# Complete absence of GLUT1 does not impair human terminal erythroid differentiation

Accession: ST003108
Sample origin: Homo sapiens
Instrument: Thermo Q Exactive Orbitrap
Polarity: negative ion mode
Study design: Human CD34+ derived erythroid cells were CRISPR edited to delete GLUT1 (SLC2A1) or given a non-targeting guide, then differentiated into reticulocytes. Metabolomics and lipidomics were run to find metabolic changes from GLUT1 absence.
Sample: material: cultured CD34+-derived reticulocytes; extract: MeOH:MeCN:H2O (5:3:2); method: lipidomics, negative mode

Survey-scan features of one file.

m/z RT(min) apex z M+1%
132.8989 1.01 5.2e4 - -
433.1372 1.01 4.3e4 - -
224.1403 1.01 4.1e4 - -
181.8563 1.01 3.9e4 - -
180.1020 1.01 3.9e4 - -
144.0654 1.01 3.9e4 - -
469.1376 1.01 3.8e4 - -
1025.1631 1.01 3.7e4 - -
193.1226 1.01 3.6e4 - -
465.0568 1.01 3.6e4 - -
211.1445 1.01 3.5e4 - -
226.9940 1.01 3.5e4 - -
411.1124 1.01 3.4e4 - -
369.1053 1.01 3.3e4 - -
212.1286 1.01 3.1e4 - -
691.3440 1.01 3.1e4 - -
492.1172 1.01 3.1e4 - -
257.1505 1.01 3.0e4 - -
219.1246 1.01 3.0e4 - -
205.0975 1.01 2.8e4 - -
188.1284 1.01 2.7e4 - -
228.1237 1.01 2.6e4 - -
143.0813 1.01 2.6e4 - -
171.0766 1.01 2.6e4 - -
225.1855 1.01 2.5e4 - -
131.0602 1.01 2.5e4 - -
239.1649 1.01 2.4e4 - -
1117.2096 1.01 2.3e4 - -
284.1616 1.01 2.0e4 - -
247.1199 1.01 2.0e4 - -
142.0498 1.01 1.9e4 - -
292.6509 1.02 1.2e5 - -
149.0709 1.02 1.2e5 - -
297.1707 1.02 1.1e5 - -
361.1637 1.02 7.7e4 - -
235.1701 1.02 7.2e4 - -
197.0925 1.02 6.1e4 - -
211.8500 1.02 5.2e4 - -
204.1136 1.02 4.9e4 - -
325.1659 1.02 4.9e4 - -
